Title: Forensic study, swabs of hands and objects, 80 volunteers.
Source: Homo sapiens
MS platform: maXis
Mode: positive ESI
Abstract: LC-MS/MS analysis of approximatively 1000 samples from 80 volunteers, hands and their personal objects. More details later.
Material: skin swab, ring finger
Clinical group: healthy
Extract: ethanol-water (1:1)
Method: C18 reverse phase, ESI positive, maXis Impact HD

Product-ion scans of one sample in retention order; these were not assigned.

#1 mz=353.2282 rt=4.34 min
idx m/z intensité
1 353.2292 100
2 336.1701 48
3 309.0648 30
4 307.1561 32
5 285.0654 28
6 219.0982 28
7 209.1217 28
8 202.1078 28
9 195.0952 33
10 175.0604 39

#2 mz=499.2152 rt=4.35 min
idx m/z intensité
1 499.2147 100
2 497.2785 9
3 497.2357 7
4 480.2379 9
5 452.2180 6
6 437.2841 7
7 341.1951 6
8 233.1337 6
9 208.0995 6
10 207.1371 8

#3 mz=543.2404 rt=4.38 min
idx m/z intensité
1 543.2396 100
2 541.2734 9
3 541.2217 13
4 521.7968 9
5 519.4880 13
6 306.8738 9
7 276.1512 9
8 241.1508 9
9 231.1347 9
10 217.1017 9

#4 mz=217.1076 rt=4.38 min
idx m/z intensité
1 217.1044 100
2 201.1478 29
3 199.0830 25
4 196.0848 35
5 186.0833 31
6 182.8918 36
7 173.0769 84
8 156.1330 25
9 127.1115 34
10 111.0402 23

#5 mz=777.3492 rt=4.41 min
idx m/z intensité
1 777.3549 100
2 774.7953 33
3 774.4293 40
4 470.1971 34
5 325.1630 34
6 287.1836 37
7 273.1170 36
8 237.1145 34
9 208.0765 43
10 113.0728 33

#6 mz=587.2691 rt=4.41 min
idx m/z intensité
1 587.2656 100
2 585.2773 8
3 567.1706 8
4 473.1631 7
5 298.1606 8
6 229.0932 8
7 216.1478 8
8 190.1154 8
9 174.0726 8
10 161.0646 12

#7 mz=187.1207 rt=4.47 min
idx m/z intensité
1 187.1199 100
2 184.0010 48
3 169.1147 49
4 161.9993 59
5 159.1053 53
6 156.0360 64
7 141.0887 69
8 133.1014 51
9 99.0647 49
10 95.0874 97

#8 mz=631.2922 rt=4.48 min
idx m/z intensité
1 631.2971 100
2 527.6707 11
3 433.2816 13
4 322.1088 12
5 303.1519 11
6 278.1896 12
7 260.1063 18
8 241.0549 12
9 221.1358 12
10 190.1236 12

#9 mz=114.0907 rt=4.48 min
idx m/z intensité
1 114.0918 100
2 96.0820 16

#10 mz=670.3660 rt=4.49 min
idx m/z intensité
1 670.3571 100
2 653.3444 17
3 477.2211 18
4 471.1871 16
5 433.2036 24
6 378.2032 14
7 217.1006 24
8 186.1129 13
9 173.0807 18
10 137.0578 18

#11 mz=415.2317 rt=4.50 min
idx m/z intensité
1 415.2356 100
2 298.1332 15
3 297.1626 10
4 227.1249 19
5 191.0660 9
6 189.1148 20
7 171.1069 15
8 125.0945 18
9 98.1054 9
10 97.1027 13

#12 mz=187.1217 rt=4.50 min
idx m/z intensité
1 169.0526 74
2 163.1153 97
3 159.0970 87
4 140.1128 100
5 135.1133 94
6 127.0955 81
7 125.9930 77
8 123.0749 67
9 95.0889 64
10 84.9644 69

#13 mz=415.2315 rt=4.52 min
idx m/z intensité
1 415.2309 100
2 397.2250 19
3 395.2508 23
4 387.1651 16
5 227.1231 36
6 221.0916 16
7 171.1025 17
8 157.1231 15
9 132.1126 14
10 97.1039 19

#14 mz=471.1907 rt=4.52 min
idx m/z intensité
1 471.1846 100
2 435.2661 18
3 335.1828 18
4 301.0958 29
5 263.0833 19
6 245.0651 26
7 227.1326 20
8 209.0470 19
9 153.1296 19
10 127.0978 19

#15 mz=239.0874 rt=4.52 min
idx m/z intensité
1 239.0866 100
2 219.1127 19
3 211.1156 19
4 205.0794 20
5 180.1333 27
6 173.0095 23
7 163.0765 22
8 149.0554 24
9 109.1006 19
10 105.0319 23

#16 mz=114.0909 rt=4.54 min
idx m/z intensité
1 114.0897 100
2 96.0811 9

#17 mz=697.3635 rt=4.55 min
idx m/z intensité
1 697.3584 100
2 441.1670 47
3 433.2000 47
4 392.4734 43
5 389.1880 70
6 287.1152 43
7 234.1394 43
8 181.1271 44
9 151.0727 64
10 124.0815 43

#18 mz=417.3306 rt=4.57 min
idx m/z intensité
1 417.3261 12
2 401.2563 7
3 315.2719 18
4 314.2647 100
5 230.0627 7
6 227.1203 9
7 209.1500 7
8 197.0934 7
9 180.0796 7
10 104.0729 7

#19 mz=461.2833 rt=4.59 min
idx m/z intensité
1 459.3770 34
2 442.2571 10
3 358.3752 11
4 358.3264 10
5 357.3197 38
6 356.3130 100
7 320.2942 10
8 284.2231 11
9 271.2430 12
10 270.2441 38

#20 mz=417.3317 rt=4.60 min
idx m/z intensité
1 415.2541 51
2 401.2567 48
3 399.2285 54
4 314.2659 100
5 273.1629 41
6 227.1277 41
7 213.1143 42
8 213.1096 45
9 203.2019 46
10 175.0338 41

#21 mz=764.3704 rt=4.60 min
idx m/z intensité
1 761.4159 77
2 737.7334 78
3 456.0415 79
4 453.3371 93
5 422.2385 77
6 413.1745 79
7 364.2167 73
8 265.0173 79
9 221.8784 100
10 213.1625 71

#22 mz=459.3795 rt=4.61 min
idx m/z intensité
1 459.3787 45
2 457.1987 11
3 357.3214 29
4 356.3763 6
5 356.3154 100
6 339.3128 10
7 338.3083 15
8 270.2449 13
9 227.1268 8
10 177.1735 7

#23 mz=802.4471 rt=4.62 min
idx m/z intensité
1 802.4556 11
2 542.7278 11
3 433.2037 12
4 403.6861 14
5 403.2838 58
6 397.2139 15
7 271.2422 11
8 270.2415 100
9 226.2156 16
10 111.0424 11

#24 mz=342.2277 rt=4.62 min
idx m/z intensité
1 313.1497 59
2 311.1302 59
3 249.1925 77
4 243.1027 100
5 221.1155 61
6 214.1013 60
7 182.1266 57
8 163.0640 59
9 153.1322 74
10 97.1040 55

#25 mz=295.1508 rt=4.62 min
idx m/z intensité
1 295.1480 100
2 270.2503 33
3 237.1362 36
4 236.0049 32
5 227.0730 36
6 203.1937 29
7 151.0728 30
8 149.1342 30
9 123.0828 28
10 105.0792 37

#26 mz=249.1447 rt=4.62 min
idx m/z intensité
1 249.1456 100
2 238.0984 33
3 213.0903 25
4 205.1194 24
5 205.0654 26
6 191.0625 28
7 186.1485 30
8 157.0685 41
9 125.0956 31
10 98.9798 33

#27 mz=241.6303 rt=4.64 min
idx m/z intensité
1 239.1268 100
2 230.1171 79
3 222.1213 28
4 220.1230 24
5 217.1143 23
6 216.0221 22
7 208.1284 25
8 199.1035 34
9 185.1163 22
10 145.0954 22

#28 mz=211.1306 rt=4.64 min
idx m/z intensité
1 194.1160 79
2 192.0995 82
3 187.1585 71
4 149.0781 83
5 139.0677 100
6 123.0429 86
7 113.0538 69
8 105.0342 74
9 98.0995 71
10 75.1045 82

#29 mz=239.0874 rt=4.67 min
idx m/z intensité
1 239.0853 100
2 225.9837 21
3 217.1105 22
4 206.0998 20
5 163.0753 21
6 137.0987 24
7 135.0835 20
8 125.0933 22
9 105.0261 21
10 81.0456 24

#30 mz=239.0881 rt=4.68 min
idx m/z intensité
1 239.0858 100
2 233.0701 17
3 221.1450 18
4 216.0662 17
5 213.1146 17
6 157.0834 15
7 142.0563 19
8 131.0865 17
9 109.0633 17
10 85.1002 15

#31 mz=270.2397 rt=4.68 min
idx m/z intensité
1 270.2406 100
2 258.0928 52
3 257.1260 46
4 229.0663 46
5 225.1389 42
6 216.0779 46
7 216.0194 42
8 205.0937 44
9 177.0862 45
10 154.1103 42

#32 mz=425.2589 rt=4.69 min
idx m/z intensité
1 425.2555 100
2 328.1980 23
3 291.1727 28
4 288.1177 24
5 270.2663 26
6 270.2372 53
7 202.1060 39
8 165.0883 40
9 163.0817 25
10 125.0956 36

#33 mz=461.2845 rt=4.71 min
idx m/z intensité
1 461.2891 25
2 411.1971 18
3 356.3058 20
4 329.2556 31
5 328.3117 17
6 328.2451 80
7 227.2195 22
8 226.2155 100
9 149.0587 16
10 118.0992 19

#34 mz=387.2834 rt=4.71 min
idx m/z intensité
1 342.6814 21
2 302.1594 20
3 284.2511 29
4 282.2495 22
5 241.2339 32
6 240.2294 100
7 184.1763 20
8 149.0660 21
9 147.0439 20
10 110.1099 20

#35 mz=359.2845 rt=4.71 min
idx m/z intensité
1 329.1396 34
2 264.1573 33
3 227.2181 35
4 226.2152 100
5 213.8946 41
6 185.0902 86
7 160.1199 29
8 160.0940 66
9 109.1026 31
10 104.0748 30

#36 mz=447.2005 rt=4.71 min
idx m/z intensité
1 431.2276 44
2 373.2098 67
3 327.1375 41
4 297.1296 60
5 274.1660 45
6 273.1597 41
7 217.1386 43
8 171.1137 39
9 133.0623 100
10 97.0666 41

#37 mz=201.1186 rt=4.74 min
idx m/z intensité
1 201.1213 100
2 192.1107 83
3 192.0804 95
4 182.0996 56
5 172.0800 26
6 144.0773 47
7 124.0506 74
8 117.0947 66

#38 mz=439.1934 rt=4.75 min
idx m/z intensité
1 439.1967 100
2 373.2239 8
3 364.2284 6
4 318.2846 7
5 309.1241 7
6 245.1464 7
7 243.0531 6
8 211.0954 6
9 171.1355 7
10 161.0924 11

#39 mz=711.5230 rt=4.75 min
idx m/z intensité
1 709.3637 11
2 707.3739 11
3 702.7148 10
4 625.3793 14
5 594.3606 10
6 397.1661 10
7 368.2602 27
8 367.2539 100
9 197.0771 10
10 176.0717 10

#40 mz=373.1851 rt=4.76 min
idx m/z intensité
1 371.2485 45
2 371.1698 28
3 242.2061 24
4 197.0436 23
5 183.0128 22
6 173.0818 100
7 125.1000 26
8 123.1180 22
9 101.0592 25
10 97.1157 23

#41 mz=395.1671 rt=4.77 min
idx m/z intensité
1 395.1654 100
2 393.1401 11
3 374.2175 11
4 309.0477 11
5 237.0875 12
6 224.1351 10
7 181.0365 10
8 151.0827 10
9 147.0901 12
10 123.0829 11

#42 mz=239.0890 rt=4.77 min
idx m/z intensité
1 239.0887 100
2 217.1212 24
3 208.1257 21
4 187.1019 20
5 183.1695 33
6 163.0635 23
7 134.0966 19
8 109.1034 24
9 105.1200 20
10 95.0485 19

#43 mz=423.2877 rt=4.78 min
idx m/z intensité
1 381.2413 66
2 343.1276 44
3 339.9974 44
4 305.1391 48
5 240.2291 100
6 238.0649 56
7 219.1337 52
8 173.0151 59
9 155.0967 45
10 98.8731 47

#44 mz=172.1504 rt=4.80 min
idx m/z intensité
1 172.1498 100
2 156.1358 10
3 154.1211 12
4 142.1207 28
5 136.1067 10
6 128.1055 40
7 116.0924 10
8 114.0930 18
9 100.0769 9
10 89.9386 9

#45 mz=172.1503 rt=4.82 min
idx m/z intensité
1 172.1513 100
2 156.1800 9
3 156.1362 8
4 142.1206 40
5 129.0963 14
6 128.1063 34
7 122.0872 13
8 115.0831 8
9 114.0905 12
10 113.1307 8

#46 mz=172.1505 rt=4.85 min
idx m/z intensité
1 172.1509 100
2 168.1471 8
3 156.1365 13
4 154.1295 9
5 142.1197 25
6 140.1060 11
7 129.1251 12
8 128.1056 36
9 114.0946 12
10 92.0757 9

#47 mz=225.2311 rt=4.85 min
idx m/z intensité
1 225.2312 100
2 211.8413 8
3 211.0002 6
4 202.1408 10
5 201.1500 23
6 174.8421 7
7 167.1405 7
8 159.9691 12
9 114.0856 8
10 99.0430 8

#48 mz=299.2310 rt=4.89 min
idx m/z intensité
1 299.2322 58
2 271.2437 13
3 257.2520 7
4 251.1112 7
5 200.0658 9
6 199.1879 9
7 198.1831 100
8 184.0279 7
9 128.0689 7
10 95.0870 8

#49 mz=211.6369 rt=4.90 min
idx m/z intensité
1 209.1293 72
2 202.1293 22
3 201.1208 22
4 200.1284 100
5 200.0826 21
6 195.0949 22
7 175.1101 22
8 149.0588 42
9 137.0916 24
10 133.9605 25

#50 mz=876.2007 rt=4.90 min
idx m/z intensité
1 529.3474 75
2 375.4250 40
3 366.2790 41
4 365.2815 100
5 343.2967 68
6 343.2912 47
7 308.2820 59
8 307.2683 38
9 240.2287 65
10 137.0543 74

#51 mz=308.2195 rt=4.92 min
idx m/z intensité
1 308.2217 100
2 306.1877 41
3 291.1484 42
4 291.1213 41
5 227.0593 48
6 182.1047 37
7 130.1320 45
8 119.0905 38
9 107.0484 48
10 102.9684 44

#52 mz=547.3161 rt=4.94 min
idx m/z intensité
1 511.2954 49
2 401.2069 47
3 387.2148 47
4 359.2039 62
5 355.2142 45
6 245.1377 69
7 213.1140 100
8 167.1097 59
9 157.0850 60
10 111.0926 46

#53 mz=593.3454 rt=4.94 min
idx m/z intensité
1 593.3467 100
2 591.3193 41
3 548.1689 21
4 481.3409 21
5 432.9554 21
6 399.2587 21
7 309.3235 25
8 309.2450 30
9 305.1040 20
10 146.0622 21

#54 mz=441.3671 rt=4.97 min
idx m/z intensité
1 389.0862 25
2 339.2965 25
3 338.3021 100
4 320.2966 96
5 318.2794 25
6 263.0697 24
7 261.1104 51
8 235.1339 24
9 200.1391 24
10 126.0936 24

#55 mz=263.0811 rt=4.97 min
idx m/z intensité
1 263.0809 100
2 241.1199 11
3 235.0788 19
4 219.0845 13
5 208.0794 18
6 197.0771 10
7 189.0098 15
8 185.0840 10
9 173.0739 11
10 158.8948 11

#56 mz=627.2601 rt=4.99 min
idx m/z intensité
1 627.2646 82
2 344.1767 46
3 344.1293 100
4 319.6693 48
5 289.0593 53
6 270.2431 50
7 177.1096 49
8 171.1344 46
9 161.0493 44
10 138.0638 53

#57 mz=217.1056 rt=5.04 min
idx m/z intensité
1 217.1040 100
2 200.1390 26
3 199.1727 38
4 175.0891 37
5 173.0801 52
6 155.0671 32
7 129.0460 35
8 125.0977 43

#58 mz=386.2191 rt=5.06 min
idx m/z intensité
1 377.1518 34
2 367.2068 35
3 364.1472 45
4 360.1458 41
5 342.1365 49
6 341.1263 100
7 172.9394 46
8 154.9314 35
9 136.9168 30
10 107.0686 73

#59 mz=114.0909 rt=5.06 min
idx m/z intensité
1 114.5828 4
2 114.4169 5
3 114.3828 2
4 114.2022 4
5 114.1133 12
6 114.0913 100

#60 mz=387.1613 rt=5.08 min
idx m/z intensité
1 382.1648 47
2 377.1405 41
3 359.1438 52
4 341.1266 100
5 256.2591 32
6 172.9430 44
7 154.9272 36
8 141.0956 31
9 113.0980 32
10 107.0880 32

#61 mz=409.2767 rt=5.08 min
idx m/z intensité
1 329.2095 7
2 215.1520 6
3 191.1306 6
4 181.1616 6
5 177.1095 7
6 172.1395 19
7 171.1372 100
8 133.0800 6
9 127.0743 7
10 89.0597 7

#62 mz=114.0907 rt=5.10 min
idx m/z intensité
1 114.0916 100
2 97.0664 10

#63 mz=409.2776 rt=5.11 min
idx m/z intensité
1 407.2594 100
2 389.1713 35
3 371.2721 34
4 278.1294 33
5 171.1312 45
6 113.0620 31
7 109.0982 31
8 107.0832 38
9 99.0466 33
10 74.9614 31

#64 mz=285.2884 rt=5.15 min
idx m/z intensité
1 285.2856 77
2 267.2385 9
3 251.1992 9
4 250.1952 9
5 249.1829 8
6 241.2350 20
7 240.2323 100
8 138.8286 9
9 112.0709 8
10 109.1004 9

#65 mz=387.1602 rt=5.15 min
idx m/z intensité
1 364.1394 34
2 359.1421 43
3 342.1342 29
4 341.1259 100
5 293.2049 32
6 284.3269 29
7 215.1201 29
8 172.9446 34
9 172.0092 29
10 136.9207 60

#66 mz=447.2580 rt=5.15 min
idx m/z intensité
1 429.2524 100
2 342.2870 34
3 261.1468 47
4 259.1612 35
5 245.1404 49
6 241.1453 41
7 227.1256 66
8 149.0513 31
9 143.0766 65
10 125.1087 38

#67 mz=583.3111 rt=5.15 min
idx m/z intensité
1 583.3151 100
2 581.3423 36
3 437.2170 34
4 395.2147 34
5 303.0097 35
6 215.1288 49
7 171.1363 78
8 151.1145 34
9 142.0925 33
10 120.9810 43

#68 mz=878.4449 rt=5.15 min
idx m/z intensité
1 607.2813 36
2 421.0804 34
3 359.1361 38
4 343.1227 26
5 341.1347 100
6 323.1155 42
7 311.1273 34
8 190.9530 48
9 177.0526 37
10 172.9458 40

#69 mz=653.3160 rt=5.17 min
idx m/z intensité
1 491.3006 55
2 421.0853 63
3 364.1481 56
4 359.1382 47
5 341.1305 98
6 323.1185 49
7 305.1161 57
8 227.1250 42
9 195.9572 55
10 190.9521 100

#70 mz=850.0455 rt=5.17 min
idx m/z intensité
1 809.0079 37
2 807.9944 100
3 675.9639 22
4 587.3540 20
5 543.9604 26
6 481.9507 21
7 416.2346 20
8 356.9613 23
9 245.9329 21
10 216.9579 21

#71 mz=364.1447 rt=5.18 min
idx m/z intensité
1 341.1233 100
2 240.1358 54
3 190.8230 57
4 173.1269 58
5 157.1055 56
6 151.1164 56
7 145.0977 62
8 133.1082 66
9 111.0777 61
10 100.9012 56

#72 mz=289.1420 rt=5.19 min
idx m/z intensité
1 249.0927 23
2 242.2289 25
3 229.1469 23
4 227.1982 28
5 171.1135 24
6 161.0593 28
7 150.0942 25
8 125.0953 24
9 120.9542 100
10 107.0853 22

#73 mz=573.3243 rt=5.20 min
idx m/z intensité
1 555.3481 56
2 555.3113 48
3 397.2128 42
4 385.2187 64
5 311.1213 100
6 289.1410 100
7 267.1876 55
8 227.1315 43
9 189.1163 48
10 125.0923 61

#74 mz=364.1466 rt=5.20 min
idx m/z intensité
1 359.1526 100
2 359.1202 83
3 341.1293 94
4 323.1189 97
5 256.0905 76
6 177.1095 67
7 173.0170 67
8 172.9388 76
9 167.0656 88
10 136.9205 71

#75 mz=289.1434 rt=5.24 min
idx m/z intensité
1 227.1958 75
2 203.1252 51
3 190.0850 50
4 161.1325 50
5 121.1061 51
6 107.0895 50
7 106.0880 51
8 105.1258 50
9 95.0869 54
10 88.0742 100

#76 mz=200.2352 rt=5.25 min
idx m/z intensité
1 200.2373 100
2 185.0485 27
3 165.1288 55
4 155.1036 46
5 154.1001 39
6 129.0774 30

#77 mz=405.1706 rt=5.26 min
idx m/z intensité
1 389.2543 36
2 364.1406 26
3 341.1257 61
4 329.0815 35
5 305.1068 23
6 271.2436 37
7 270.2394 100
8 226.2161 25
9 154.9328 22
10 121.0413 26

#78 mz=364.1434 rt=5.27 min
idx m/z intensité
1 359.1844 38
2 349.3257 34
3 341.1291 100
4 265.1660 32
5 172.9413 37
6 136.9193 37
7 135.1225 37
8 133.0921 34
9 113.0621 32
10 110.1035 32

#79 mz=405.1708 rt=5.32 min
idx m/z intensité
1 364.1480 44
2 359.1473 34
3 346.1378 33
4 341.1280 60
5 320.6689 31
6 270.2778 35
7 270.2394 100
8 172.9386 51
9 129.0555 32
10 113.9654 31

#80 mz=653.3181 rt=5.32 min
idx m/z intensité
1 364.1385 26
2 360.1331 27
3 359.1373 49
4 341.1263 54
5 213.9669 100
6 190.9511 34
7 177.9468 29
8 177.9426 27
9 172.9413 29
10 154.9273 33

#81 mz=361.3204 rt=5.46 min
idx m/z intensité
1 361.3192 68
2 359.1395 22
3 341.1247 26
4 339.6521 23
5 330.3633 21
6 317.2618 51
7 316.2624 100
8 289.1499 22
9 222.1895 21
10 132.0965 28

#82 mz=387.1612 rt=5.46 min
idx m/z intensité
1 360.1443 31
2 341.1312 100
3 203.1052 35
4 201.1469 39
5 197.9905 22
6 186.0967 26
7 185.0909 78
8 154.9320 33
9 136.9233 27
10 121.0992 24

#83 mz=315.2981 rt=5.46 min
idx m/z intensité
1 315.2993 61
2 297.2656 34
3 285.1423 40
4 255.2430 57
5 254.2531 100
6 238.1226 38
7 227.0576 41
8 171.1026 39
9 149.0573 66
10 107.0814 35

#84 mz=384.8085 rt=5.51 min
idx m/z intensité
1 369.2376 92
2 365.2224 66
3 362.3258 83
4 344.2320 67
5 338.3039 89
6 338.1258 66
7 322.3020 100
8 280.2632 68
9 264.1021 64
10 99.0809 64

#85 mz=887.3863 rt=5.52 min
idx m/z intensité
1 887.3915 100
2 883.4511 42
3 798.4604 28
4 705.4277 26
5 644.3604 27
6 579.3680 30
7 556.4313 30
8 482.2819 26
9 404.6878 29
10 227.1321 26

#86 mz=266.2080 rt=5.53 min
idx m/z intensité
1 266.2058 82
2 191.0973 80
3 169.1687 80
4 161.1374 100
5 161.0920 97
6 151.1505 85
7 149.0237 98
8 125.0974 100
9 125.0196 91
10 93.0700 82

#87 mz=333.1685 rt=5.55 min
idx m/z intensité
1 254.2177 15
2 253.2122 100
3 234.2363 7
4 230.8804 6
5 227.1262 7
6 223.2114 7
7 149.1289 8
8 149.0585 12
9 147.1136 6
10 99.0467 8

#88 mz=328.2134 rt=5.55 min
idx m/z intensité
1 309.2037 31
2 280.2569 29
3 268.2629 36
4 248.2551 72
5 232.2433 44
6 231.2298 100
7 211.2163 30
8 142.0346 30
9 127.0931 27
10 99.1184 29

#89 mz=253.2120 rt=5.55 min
idx m/z intensité
1 253.2111 100
2 244.7258 31
3 217.1950 28
4 199.9221 31
5 185.1566 35
6 179.1364 38
7 143.1146 25
8 123.0802 27
9 115.0748 35
10 96.9236 37

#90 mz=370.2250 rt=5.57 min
idx m/z intensité
1 269.2649 17
2 268.3163 4
3 268.2621 100
4 254.2520 5
5 248.2495 4
6 219.0535 4
7 200.1640 4
8 153.0875 4
9 125.1005 4
10 85.0293 7

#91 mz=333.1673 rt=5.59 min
idx m/z intensité
1 315.1201 7
2 255.2216 11
3 254.2234 20
4 253.2120 76
5 245.0743 6
6 177.1598 7
7 150.0618 9
8 149.0593 100
9 105.0338 21
10 79.8899 9

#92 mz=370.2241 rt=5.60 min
idx m/z intensité
1 368.1153 5
2 345.2039 6
3 307.2007 5
4 291.2569 5
5 269.2625 16
6 268.2619 100
7 254.2398 12
8 239.1664 6
9 211.2048 6
10 149.0588 8

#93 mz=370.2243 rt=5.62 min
idx m/z intensité
1 305.1581 6
2 283.2756 5
3 282.2758 28
4 269.2635 21
5 268.2598 100
6 254.2433 6
7 211.0834 6
8 208.1335 6
9 175.1520 6
10 171.1109 6

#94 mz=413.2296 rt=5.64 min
idx m/z intensité
1 411.2998 13
2 411.2372 37
3 254.2427 10
4 223.1268 12
5 211.0968 13
6 198.9314 10
7 126.0935 11
8 107.0690 10
9 104.0504 11
10 103.0504 100

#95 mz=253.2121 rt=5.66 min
idx m/z intensité
1 253.2108 100
2 237.1480 40
3 235.1609 31
4 219.1420 42
5 179.1526 37
6 145.1026 33
7 135.1272 41
8 133.1014 34
9 121.0970 36
10 109.1026 29

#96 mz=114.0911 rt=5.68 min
idx m/z intensité
1 114.0914 100
2 96.0789 12

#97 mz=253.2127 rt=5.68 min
idx m/z intensité
1 253.2143 80
2 235.1964 46
3 226.1925 44
4 220.0992 56
5 198.1750 46
6 151.1409 47
7 137.1274 100
8 133.0531 61
9 121.0662 54
10 107.0813 46

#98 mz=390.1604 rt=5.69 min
idx m/z intensité
1 385.1589 94
2 385.1544 57
3 371.2498 67
4 368.1559 46
5 367.1452 63
6 287.1868 55
7 261.1654 62
8 227.1272 100
9 225.1452 70
10 201.1458 51

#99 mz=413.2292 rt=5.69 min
idx m/z intensité
1 411.2268 23
2 392.1950 21
3 275.2549 36
4 227.2001 18
5 135.1133 18
6 133.0614 47
7 112.0351 17
8 107.0692 20
9 103.0511 100
10 100.9830 18

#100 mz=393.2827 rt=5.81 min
idx m/z intensité
1 383.2066 25
2 313.1560 29
3 297.2568 19
4 275.1969 20
5 261.1684 26
6 243.1640 21
7 200.1689 40
8 199.1690 100
9 177.1083 26
10 92.9532 31
